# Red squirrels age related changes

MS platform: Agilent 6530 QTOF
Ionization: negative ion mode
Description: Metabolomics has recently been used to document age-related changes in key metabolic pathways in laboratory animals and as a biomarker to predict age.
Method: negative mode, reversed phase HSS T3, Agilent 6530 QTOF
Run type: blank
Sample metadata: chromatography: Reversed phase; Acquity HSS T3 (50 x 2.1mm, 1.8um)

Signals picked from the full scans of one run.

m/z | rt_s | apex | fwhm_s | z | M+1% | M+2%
278.908 | 29 | 1.0e4 | 4 | 1 | 16 | 45
174.956 | 30 | 1.2e5 | 5 | 1 | 4 | 2
304.914 | 30 | 7.4e4 | 4 | 1 | 6 | -
548.853 | 30 | 3.5e4 | 3 | 1 | 27 | 21
434.873 | 30 | 3.4e4 | 3 | 1 | 10 | 5
678.812 | 30 | 1.2e4 | 3 | 1 | 28 | 22
564.831 | 30 | 1.2e4 | 3 | 1 | 14 | 9
288.937 | 31 | 1.5e5 | 4 | 1 | 18 | 16
418.895 | 31 | 8.2e4 | 3 | 1 | 21 | 20
402.918 | 31 | 7.7e4 | 3 | 1 | 34 | 36
532.876 | 31 | 3.8e4 | 3 | 1 | 35 | 37
516.898 | 31 | 1.8e4 | 3 | 1 | 49 | 56
262.931 | 31 | 1.3e4 | 4 | 1 | 29 | 57
662.834 | 31 | 1.3e4 | 3 | 1 | 44 | 40
792.791 | 31 | 1.2e4 | 3 | 1 | 49 | 42
272.959 | 31 | 1.4e5 | 4 | 1 | 31 | 31
386.940 | 31 | 1.6e4 | 3 | - | - | -
470.905 | 32 | 2.0e4 | 2 | 1 | 35 | 11
486.882 | 32 | 1.9e4 | 2 | 1 | 27 | -
616.842 | 32 | 1.1e4 | 2 | 1 | 32 | -
600.862 | 32 | 1.1e4 | 2 | 1 | 32 | 29
114.989 | 32 | 1.1e4 | 5 | - | - | -
158.978 | 32 | 1.1e5 | 5 | 1 | 15 | 15
356.924 | 32 | 3.0e4 | 2 | - | - | -
424.911 | 32 | 2.8e4 | 2 | - | - | -
408.933 | 32 | 2.1e4 | 2 | - | - | -
492.898 | 32 | 1.8e4 | 2 | - | - | -
440.888 | 32 | 1.6e4 | 2 | - | - | -
372.902 | 32 | 1.3e4 | 2 | - | - | -
508.875 | 32 | 1.3e4 | 3 | - | - | -
622.855 | 32 | 1.2e4 | 2 | - | - | -
340.946 | 32 | 1.1e4 | 2 | - | - | -
606.878 | 32 | 9.7e3 | 2 | - | - | -
226.966 | 33 | 7.8e4 | 2 | 1 | 15 | 16
362.941 | 33 | 7.6e4 | 3 | 1 | 21 | 16
294.953 | 33 | 5.2e4 | 3 | 1 | 20 | 16
378.918 | 33 | 4.1e4 | 2 | - | - | -
242.943 | 33 | 4.0e4 | 3 | - | - | -
310.930 | 33 | 2.9e4 | 3 | - | - | -
560.885 | 33 | 1.5e4 | 2 | - | - | -
628.873 | 33 | 1.2e4 | 2 | - | - | -
576.863 | 33 | 1.1e4 | 2 | - | - | -
520.910 | 33 | 3.1e4 | 2 | - | - | -
446.905 | 33 | 2.3e4 | 3 | - | - | -
514.893 | 33 | 2.3e4 | 2 | - | - | -
650.867 | 33 | 1.8e4 | 2 | - | - | -
604.871 | 33 | 1.7e4 | 2 | - | - | -
666.842 | 33 | 9.5e3 | 2 | - | - | -
112.986 | 34 | 2.5e5 | 3 | 1 | 2 | -
248.960 | 34 | 1.1e5 | 3 | 1 | 4 | -
316.948 | 34 | 8.6e4 | 3 | - | - | -
384.935 | 34 | 5.0e4 | 3 | - | - | -
180.973 | 34 | 4.9e4 | 3 | - | - | -
452.923 | 34 | 4.2e4 | 2 | - | - | -
536.884 | 34 | 1.9e4 | 2 | - | - | -
468.897 | 34 | 1.9e4 | 2 | - | - | -
332.922 | 34 | 1.6e4 | 2 | - | - | -
400.909 | 34 | 1.6e4 | 2 | - | - | -
264.934 | 34 | 1.1e4 | 2 | - | - | -
238.932 | 34 | 3.0e4 | 2 | - | - | -
306.919 | 34 | 2.6e4 | 3 | - | - | -
240.929 | 34 | 1.1e4 | 2 | - | - | -
170.944 | 34 | 1.1e4 | 2 | - | - | -
442.894 | 34 | 9.8e3 | 2 | - | - | -
102.957 | 35 | 5.2e4 | 2 | - | - | -
104.954 | 35 | 1.7e4 | 2 | - | - | -
228.902 | 35 | 1.4e4 | 3 | - | - | -
286.861 | 35 | 1.2e4 | 3 | - | - | -
288.858 | 35 | 1.2e4 | 3 | - | - | -
213.085 | 35 | 1.1e4 | 2 | - | - | -
154.062 | 37 | 2.2e4 | 4 | 1 | 9 | -
278.829 | 37 | 1.1e4 | 2 | - | - | -
179.056 | 37 | 1.2e5 | 2 | 1 | 7 | -
145.062 | 37 | 4.9e4 | 3 | - | - | -
225.061 | 37 | 4.7e4 | 2 | - | - | -
118.051 | 37 | 4.6e4 | 2 | - | - | -
89.025 | 37 | 2.1e4 | 2 | - | - | -
124.008 | 37 | 1.4e4 | 4 | - | - | -
161.045 | 37 | 9.2e3 | 2 | - | - | -
92.929 | 38 | 6.1e4 | 6 | - | - | -
94.926 | 38 | 3.8e4 | 6 | - | - | -
215.033 | 38 | 1.6e6 | 3 | 1 | 7 | 33
146.047 | 38 | 3.0e4 | 3 | - | - | -
268.801 | 38 | 2.9e4 | 3 | - | - | -
150.886 | 38 | 2.0e4 | 3 | - | - | -
152.884 | 38 | 1.9e4 | 3 | - | - | -
266.804 | 38 | 1.8e4 | 3 | - | - | -
270.799 | 38 | 1.8e4 | 3 | - | - | -
210.842 | 38 | 1.5e4 | 3 | - | - | -
165.040 | 38 | 1.4e4 | 3 | - | - | -
284.775 | 38 | 1.2e4 | 4 | - | - | -
260.980 | 38 | 1.2e4 | 3 | - | - | -
195.051 | 38 | 1.2e4 | 3 | - | - | -
61.990 | 38 | 1.2e4 | 3 | - | - | -
208.845 | 38 | 1.1e4 | 3 | - | - | -
174.088 | 38 | 1.1e4 | 3 | - | - | -
326.760 | 38 | 1.0e4 | 3 | - | - | -
286.772 | 38 | 9.6e3 | 3 | - | - | -
135.030 | 39 | 1.7e5 | 3 | 1 | 5 | 1
367.105 | 39 | 2.1e4 | 3 | 1 | 18 | -
323.079 | 39 | 2.0e4 | 3 | 1 | 12 | -
258.982 | 39 | 9.5e3 | 3 | - | - | -
393.005 | 39 | 2.0e4 | 4 | 1 | 15 | 40
955.968 | 39 | 1.2e4 | 7 | 1 | 25 | 37
256.059 | 40 | 1.8e4 | 2 | - | - | -
351.021 | 40 | 1.4e4 | 3 | 1 | 19 | -
343.994 | 40 | 3.9e4 | 3 | 1 | 17 | -
314.068 | 40 | 1.6e4 | 2 | - | - | -
665.062 | 42 | 1.2e4 | 2 | 1 | 24 | 22
963.189 | 42 | 1.2e4 | 5 | 1 | 37 | 13
957.181 | 43 | 2.0e4 | 10 | 1 | 33 | -
941.209 | 44 | 5.4e4 | 8 | 1 | 34 | 12
935.200 | 44 | 2.4e4 | 8 | 1 | 36 | 17
919.228 | 45 | 1.0e5 | 8 | 1 | 35 | 12
291.085 | 45 | 2.4e6 | 5 | 1 | 12 | 2
459.112 | 45 | 3.9e4 | 5 | - | - | -
637.092 | 45 | 1.3e4 | 5 | - | - | -
389.054 | 46 | 7.7e4 | 5 | 1 | 13 | 7
315.045 | 47 | 1.1e4 | 5 | - | - | -
345.001 | 47 | 1.1e4 | 5 | - | - | -
133.016 | 49 | 1.5e4 | 5 | 1 | 6 | -
343.954 | 51 | 4.7e4 | 4 | - | - | -
200.995 | 51 | 3.8e4 | 4 | 1 | 8 | -
126.958 | 51 | 1.4e4 | 4 | - | - | -
88.989 | 51 | 1.0e6 | 5 | 1 | 3 | 1
179.014 | 51 | 8.1e4 | 4 | 1 | 7 | 2
186.999 | 51 | 4.1e4 | 5 | 1 | 8 | -
112.986 | 52 | 1.4e4 | 4 | 1 | 6 | -
649.093 | 52 | 1.2e4 | 4 | 1 | 24 | 10
328.996 | 52 | 1.2e4 | 4 | - | - | -
410.996 | 52 | 1.1e4 | 4 | - | - | -
186.002 | 52 | 1.1e4 | 4 | - | - | -
127.996 | 52 | 5.8e5 | 4 | - | - | -
257.034 | 52 | 3.5e4 | 3 | 1 | 10 | -
240.006 | 52 | 2.1e4 | 4 | 1 | 9 | -
218.024 | 52 | 2.0e4 | 4 | 1 | 10 | -
163.970 | 52 | 1.4e4 | 4 | - | - | -
145.014 | 55 | 2.8e4 | 2 | - | - | -
173.989 | 55 | 1.7e4 | 2 | - | - | -
191.020 | 56 | 8.7e4 | 2 | - | - | -
343.012 | 57 | 3.4e4 | 3 | - | - | -
481.058 | 58 | 2.2e4 | 7 | 1 | 22 | -
188.999 | 58 | 1.3e4 | 3 | - | - | -
200.996 | 58 | 5.5e4 | 5 | 1 | 8 | -
186.999 | 59 | 2.3e4 | 4 | - | - | -
88.989 | 59 | 8.5e5 | 5 | 1 | 3 | 1
179.014 | 59 | 6.8e4 | 5 | 1 | 9 | 2
278.993 | 59 | 3.4e4 | 8 | 1 | 11 | -
124.962 | 59 | 2.4e4 | 5 | 1 | 4 | 37
346.997 | 59 | 9.3e3 | 4 | 1 | 17 | -
166.980 | 61 | 5.6e5 | 8 | 1 | 7 | 1
649.098 | 61 | 2.5e4 | 6 | 1 | 27 | 6
335.009 | 61 | 5.6e5 | 5 | 1 | 13 | 2
356.991 | 61 | 7.8e4 | 5 | 1 | 14 | -
264.947 | 62 | 2.7e4 | 6 | 1 | 9 | 7
190.978 | 62 | 5.4e5 | 5 | 1 | 6 | 1
380.991 | 62 | 3.8e4 | 4 | 1 | 14 | 4
359.007 | 62 | 2.6e4 | 5 | 1 | 16 | 5
110.971 | 62 | 1.2e4 | 6 | 1 | 8 | -
404.990 | 63 | 1.2e4 | 3 | 1 | 15 | -
224.937 | 63 | 9.6e3 | 8 | - | - | -
146.983 | 65 | 1.2e4 | 6 | 1 | 4 | 36
292.085 | 65 | 1.2e4 | 19 | - | - | -
157.012 | 66 | 1.1e4 | 16 | 1 | 7 | -
135.031 | 66 | 2.0e4 | 6 | 1 | 8 | -
313.065 | 67 | 1.9e4 | 17 | - | - | -
343.995 | 67 | 2.6e4 | 45 | - | - | -
117.020 | 68 | 9.5e4 | 4 | 1 | 5 | -
147.029 | 69 | 3.2e4 | 7 | 1 | 7 | 3
128.036 | 73 | 2.8e5 | 5 | - | - | -
129.034 | 73 | 1.9e4 | 6 | - | - | -
257.077 | 73 | 1.7e4 | 4 | 1 | 15 | -
185.994 | 73 | 1.3e4 | 6 | 1 | 11 | 34
173.009 | 74 | 3.7e4 | 10 | 1 | 7 | -
372.105 | 74 | 1.4e4 | 5 | 1 | 21 | -
130.051 | 77 | 2.0e4 | 4 | 1 | 8 | -
151.026 | 78 | 3.0e4 | 8 | 1 | 8 | -
180.066 | 80 | 8.2e4 | 5 | 1 | 10 | 1
248.054 | 80 | 9.2e3 | 8 | 1 | 15 | -
117.020 | 81 | 9.9e4 | 6 | 1 | 5 | -
424.137 | 81 | 1.6e4 | 4 | 1 | 19 | 5
279.039 | 81 | 9.5e4 | 8 | 1 | 10 | 32
243.063 | 83 | 1.8e4 | 7 | 1 | 10 | -
289.068 | 83 | 1.1e4 | 6 | 1 | 16 | -
189.040 | 84 | 1.7e4 | 5 | 1 | 12 | -
147.030 | 86 | 3.8e4 | 6 | 1 | 6 | -
188.002 | 90 | 1.2e4 | 5 | - | - | -
130.087 | 92 | 8.2e4 | 10 | 1 | 7 | -
130.051 | 92 | 2.1e4 | 5 | 1 | 7 | -
197.067 | 92 | 1.2e4 | 10 | - | - | -
215.038 | 92 | 1.1e4 | 10 | 1 | 10 | -
203.049 | 93 | 1.5e4 | 6 | 1 | 11 | -
162.839 | 93 | 9.5e3 | 63 | - | - | -
160.842 | 95 | 1.0e4 | 63 | - | - | -
198.074 | 96 | 1.4e4 | 13 | - | - | -
161.987 | 99 | 2.4e4 | 8 | - | - | -
129.061 | 103 | 6.6e4 | 11 | - | - | -
326.089 | 104 | 1.6e4 | 14 | 1 | 19 | 5
103.041 | 109 | 2.9e4 | 6 | 1 | 5 | -
229.070 | 109 | 9.9e3 | 4 | 1 | 11 | -
171.027 | 110 | 1.2e4 | 16 | - | - | -
160.044 | 115 | 3.9e4 | 8 | - | - | -
182.046 | 116 | 1.7e4 | 8 | - | - | -
326.088 | 137 | 3.6e4 | 4 | 1 | 18 | 3
115.040 | 140 | 5.8e4 | 14 | 1 | 6 | -
230.013 | 150 | 4.8e4 | 6 | 1 | 10 | -
164.072 | 154 | 2.6e5 | 7 | 1 | 11 | 1
351.133 | 154 | 1.5e4 | 7 | 1 | 20 | 4
188.986 | 154 | 1.9e5 | 7 | 1 | 7 | 5
232.059 | 154 | 2.6e4 | 9 | - | - | -
117.056 | 156 | 1.7e4 | 10 | 1 | 6 | -
165.042 | 160 | 9.5e3 | 5 | 1 | 10 | -
117.056 | 186 | 1.2e4 | 8 | 1 | 9 | -
172.991 | 187 | 2.3e5 | 7 | 1 | 8 | 6
218.103 | 203 | 1.0e4 | 5 | 1 | 12 | -
160.842 | 205 | 9.2e3 | 55 | - | - | -
212.003 | 205 | 1.9e5 | 7 | 1 | 9 | 5
117.056 | 216 | 1.2e5 | 10 | 1 | 6 | -
571.285 | 218 | 2.9e4 | 4 | 1 | 28 | 6
229.155 | 218 | 1.5e4 | 6 | 1 | 12 | -
261.041 | 220 | 1.4e4 | 8 | - | - | -
203.083 | 221 | 3.6e5 | 6 | 1 | 13 | 36
407.173 | 221 | 8.9e4 | 5 | 1 | 25 | 72
429.155 | 221 | 2.8e4 | 6 | 1 | 28 | 76
239.059 | 221 | 2.6e4 | 6 | 1 | 14 | 68
411.163 | 221 | 1.4e4 | 5 | 1 | 22 | 6
263.036 | 221 | 1.0e4 | 8 | 1 | 12 | -
271.070 | 222 | 1.8e4 | 10 | 1 | 19 | -
181.050 | 235 | 2.3e4 | 6 | 1 | 10 | -
254.081 | 237 | 3.9e4 | 5 | 1 | 13 | 32
218.105 | 237 | 2.7e4 | 5 | 1 | 15 | -
203.002 | 238 | 9.9e3 | 11 | - | - | -
195.052 | 249 | 1.1e4 | 7 | 1 | 10 | -
281.101 | 267 | 1.3e4 | 8 | 1 | 14 | -
129.056 | 268 | 4.8e5 | 8 | 1 | 6 | 1
197.043 | 268 | 1.9e4 | 10 | - | - | -
179.057 | 271 | 2.8e4 | 5 | 1 | 9 | -
153.019 | 274 | 1.2e4 | 10 | 1 | 10 | -
259.130 | 283 | 1.7e4 | 9 | 1 | 14 | 3
203.002 | 284 | 3.7e4 | 7 | 1 | 10 | 7
197.043 | 291 | 1.8e4 | 11 | 1 | 9 | -
281.101 | 291 | 1.6e4 | 7 | 1 | 13 | -
129.056 | 292 | 5.9e5 | 8 | 1 | 6 | 1
330.096 | 295 | 1.0e4 | 8 | 1 | 21 | -
178.051 | 295 | 1.8e5 | 7 | 1 | 10 | 1
203.001 | 308 | 1.2e4 | 7 | 1 | 10 | 7
263.104 | 320 | 1.0e5 | 6 | 1 | 14 | 2
486.305 | 321 | 2.0e4 | 4 | 1 | 25 | 5
137.037 | 327 | 2.8e4 | 4 | 1 | 8 | -
205.025 | 327 | 1.7e4 | 5 | 1 | 10 | -
194.996 | 327 | 9.8e3 | 5 | 1 | 11 | -
160.842 | 330 | 1.2e4 | 15 | - | - | -
162.839 | 330 | 1.1e4 | 16 | - | - | -
257.819 | 331 | 9.8e3 | 6 | 1 | 8 | 34
197.808 | 332 | 1.5e4 | 4 | - | - | -
195.810 | 332 | 1.2e4 | 4 | - | - | -
187.007 | 332 | 1.6e6 | 6 | 1 | 8 | 5
397.004 | 332 | 3.3e4 | 6 | 1 | 19 | 12
254.994 | 332 | 2.0e4 | 14 | 1 | 12 | 7
255.822 | 332 | 9.8e3 | 6 | - | - | -
131.071 | 339 | 1.2e4 | 5 | 1 | 7 | -
212.979 | 344 | 6.6e4 | 7 | 1 | 5 | -
168.989 | 344 | 4.2e4 | 7 | 1 | 4 | -
894.444 | 348 | 1.1e4 | 4 | 1 | 40 | 14
230.997 | 362 | 2.6e4 | 7 | 1 | 9 | 6
131.071 | 379 | 1.1e4 | 6 | 1 | 11 | -
194.046 | 382 | 1.6e4 | 6 | 1 | 13 | -
361.129 | 389 | 1.7e4 | 6 | 1 | 23 | 6
508.289 | 390 | 2.6e4 | 4 | 1 | 29 | 6
595.322 | 392 | 2.8e4 | 5 | 1 | 34 | 7
131.071 | 393 | 1.5e4 | 7 | 1 | 9 | -
666.359 | 400 | 8.7e4 | 4 | 1 | 35 | 8
755.385 | 401 | 1.4e4 | 7 | 1 | 43 | 11
740.337 | 403 | 1.5e4 | 5 | 1 | 42 | 12
345.134 | 404 | 2.4e4 | 6 | 1 | 22 | 5
199.007 | 430 | 3.8e4 | 13 | 1 | 9 | 6
213.019 | 432 | 9.8e3 | 5 | 1 | 12 | 40
165.055 | 434 | 2.1e4 | 6 | 1 | 12 | -
345.135 | 453 | 8.1e4 | 5 | 1 | 20 | 3
204.066 | 454 | 3.1e4 | 6 | 1 | 15 | -
112.986 | 460 | 1.5e4 | 225 | - | - | -
201.023 | 501 | 1.1e4 | 8 | 1 | 10 | 9
137.024 | 504 | 1.2e5 | 10 | 1 | 8 | 1
297.038 | 505 | 5.5e4 | 8 | 1 | 16 | 3
547.774 | 506 | 5.9e4 | 5 | 2 | 64 | -
565.763 | 506 | 2.3e4 | 5 | 2 | 66 | -
413.122 | 517 | 3.9e4 | 9 | - | - | -
505.976 | 519 | 1.3e4 | 6 | 1 | 24 | 96
691.278 | 519 | 1.9e6 | 5 | 1 | 44 | 12
691.505 | 519 | 1.4e5 | 3 | - | - | -
345.135 | 520 | 1.4e6 | 6 | 1 | 21 | 3
713.260 | 520 | 2.0e5 | 6 | 1 | 41 | 11
381.112 | 520 | 1.3e5 | 7 | 1 | 21 | 34
816.141 | 521 | 1.1e4 | 7 | - | - | -
403.093 | 523 | 1.1e4 | 11 | 1 | 23 | 36
245.049 | 539 | 8.0e4 | 8 | 1 | 12 | 6
347.151 | 544 | 2.1e5 | 5 | 1 | 19 | 3
695.307 | 544 | 3.1e4 | 3 | 1 | 42 | 12
383.127 | 544 | 2.6e4 | 5 | 1 | 23 | 37
415.137 | 544 | 1.7e4 | 5 | 1 | 22 | 5
240.978 | 552 | 1.4e4 | 15 | - | - | -
766.836 | 559 | 3.1e4 | 4 | 2 | 83 | -
213.022 | 596 | 1.8e4 | 17 | 1 | 12 | -
255.088 | 606 | 9.5e4 | 5 | 1 | 13 | 3
604.317 | 608 | 1.2e5 | 5 | 2 | 67 | -
622.305 | 609 | 3.9e4 | 5 | 2 | 67 | -
940.453 | 624 | 3.5e4 | 5 | 1 | 51 | 16
187.097 | 657 | 2.9e4 | 5 | 1 | 11 | 2
385.169 | 699 | 1.1e4 | 11 | 1 | 25 | 10
345.155 | 701 | 1.1e4 | 6 | 1 | 20 | 4
159.102 | 715 | 1.8e4 | 5 | 1 | 9 | -
526.266 | 718 | 9.8e3 | 5 | 2 | 57 | -
696.772 | 730 | 2.0e4 | 5 | 2 | 75 | -
157.087 | 736 | 1.2e4 | 8 | 1 | 12 | -
255.114 | 737 | 1.1e4 | 8 | 1 | 20 | -
331.130 | 739 | 1.4e4 | 6 | 1 | 21 | 4
495.224 | 744 | 1.3e4 | 5 | 1 | 32 | 8
229.054 | 766 | 2.5e4 | 19 | 1 | 12 | 7
383.154 | 779 | 3.2e4 | 11 | 1 | 22 | -
716.853 | 780 | 1.5e4 | 5 | 2 | 76 | -
235.097 | 793 | 4.1e4 | 6 | 1 | 16 | 2
191.107 | 793 | 2.9e4 | 5 | 1 | 13 | -
281.103 | 793 | 1.7e4 | 5 | 1 | 16 | -
221.118 | 794 | 1.1e4 | 5 | 1 | 19 | -
462.177 | 795 | 2.2e4 | 5 | 1 | 25 | 6
159.102 | 797 | 1.1e4 | 6 | 1 | 11 | -
330.055 | 798 | 1.0e4 | 5 | 1 | 22 | -
395.163 | 815 | 1.1e4 | 5 | 1 | 22 | 35
397.179 | 842 | 2.6e4 | 5 | 1 | 24 | 36
407.208 | 842 | 3.7e4 | 5 | 1 | 25 | 7
541.265 | 850 | 2.3e4 | 5 | 1 | 31 | 9
539.250 | 876 | 2.1e4 | 5 | 1 | 33 | -
369.174 | 880 | 2.7e4 | 14 | 1 | 25 | -
527.214 | 893 | 1.0e4 | 5 | 1 | 28 | 7
333.207 | 927 | 1.2e4 | 5 | 1 | 23 | -
367.160 | 928 | 5.5e5 | 14 | 1 | 21 | 7
435.146 | 928 | 2.1e4 | 16 | 1 | 24 | -
583.257 | 929 | 2.0e4 | 6 | 1 | 43 | 11
350.027 | 946 | 2.5e4 | 5 | 1 | 18 | 11
415.198 | 948 | 1.1e4 | 5 | 1 | 23 | 6
239.093 | 953 | 3.8e5 | 5 | 1 | 12 | 2
307.080 | 953 | 1.7e4 | 6 | 1 | 15 | -
501.175 | 953 | 1.1e4 | 4 | 1 | 24 | 8
185.097 | 956 | 5.6e4 | 5 | 1 | 15 | -
229.087 | 956 | 2.5e4 | 5 | 1 | 18 | -
170.073 | 956 | 1.1e4 | 5 | 1 | 17 | -
413.201 | 959 | 4.2e4 | 12 | 1 | 26 | -
242.176 | 960 | 2.1e4 | 5 | 1 | 15 | -
241.087 | 961 | 4.1e4 | 5 | 1 | 15 | -
185.118 | 963 | 2.6e4 | 5 | 1 | 12 | -
369.175 | 964 | 7.3e4 | 14 | 1 | 22 | 8
187.134 | 992 | 2.1e4 | 5 | 1 | 12 | 2
331.176 | 1001 | 2.2e4 | 5 | 1 | 19 | 4
229.144 | 1003 | 1.0e4 | 5 | 1 | 18 | -
241.144 | 1006 | 1.4e4 | 5 | 1 | 17 | -
437.161 | 1038 | 1.1e4 | 17 | 1 | 25 | 9
369.175 | 1039 | 2.1e5 | 15 | 1 | 21 | 8
309.171 | 1048 | 9.9e3 | 5 | 1 | 17 | 6
397.206 | 1049 | 7.7e4 | 12 | 1 | 23 | 8
187.134 | 1050 | 2.4e4 | 5 | 1 | 9 | -
194.082 | 1052 | 5.1e4 | 6 | 1 | 11 | 2
293.176 | 1055 | 2.8e4 | 5 | 1 | 20 | 3
279.124 | 1065 | 4.7e4 | 5 | 1 | 18 | 4
434.220 | 1066 | 1.4e4 | 4 | 1 | 36 | 5
395.190 | 1072 | 1.2e4 | 16 | 1 | 28 | -
448.308 | 1075 | 4.8e4 | 4 | 1 | 29 | 6
399.221 | 1080 | 1.0e4 | 15 | - | - | -
541.338 | 1082 | 1.2e4 | 5 | 1 | 31 | 8
292.098 | 1092 | 1.9e4 | 4 | 1 | 22 | -
465.250 | 1094 | 1.7e4 | 5 | 1 | 28 | 6
286.145 | 1101 | 1.7e4 | 5 | 1 | 19 | -
369.174 | 1102 | 1.5e4 | 22 | 1 | 24 | -
539.250 | 1104 | 1.9e4 | 5 | 1 | 32 | -
631.242 | 1110 | 2.2e4 | 5 | 1 | 38 | 10
514.285 | 1114 | 1.2e4 | 8 | 1 | 31 | 13
317.059 | 1121 | 4.7e4 | 5 | 1 | 17 | 34
231.021 | 1121 | 2.2e4 | 5 | 1 | 14 | 35
581.241 | 1127 | 1.2e4 | 5 | 1 | 41 | 12
257.176 | 1129 | 9.6e3 | 5 | 1 | 17 | -
499.292 | 1130 | 1.3e4 | 5 | 1 | 28 | 9
446.291 | 1131 | 1.6e4 | 5 | 1 | 28 | -
505.208 | 1132 | 1.7e4 | 5 | 1 | 27 | 8
267.124 | 1133 | 3.1e5 | 5 | 1 | 14 | 2
335.111 | 1133 | 1.6e4 | 5 | 1 | 19 | -
624.339 | 1142 | 1.1e4 | 7 | 1 | 40 | 11
205.123 | 1144 | 1.9e4 | 5 | 1 | 14 | -
541.339 | 1145 | 2.4e4 | 5 | 1 | 33 | 8
531.310 | 1145 | 9.4e3 | 5 | - | - | -
464.302 | 1147 | 8.7e4 | 4 | 1 | 27 | 6
511.290 | 1154 | 2.7e4 | 5 | 1 | 32 | 9
624.339 | 1156 | 1.1e4 | 5 | 1 | 39 | 9
437.291 | 1169 | 1.6e4 | 5 | 1 | 30 | 5
624.339 | 1172 | 2.2e4 | 5 | 1 | 38 | 9
556.326 | 1174 | 2.1e4 | 5 | 1 | 28 | 6
215.165 | 1177 | 1.3e4 | 5 | 1 | 14 | -
613.359 | 1177 | 1.4e4 | 4 | 1 | 40 | 9
525.344 | 1181 | 1.1e5 | 4 | 1 | 31 | 6
515.314 | 1181 | 2.8e4 | 5 | 1 | 31 | 39
437.291 | 1185 | 1.3e4 | 4 | 1 | 31 | 7
239.165 | 1191 | 1.1e4 | 4 | 1 | 16 | -
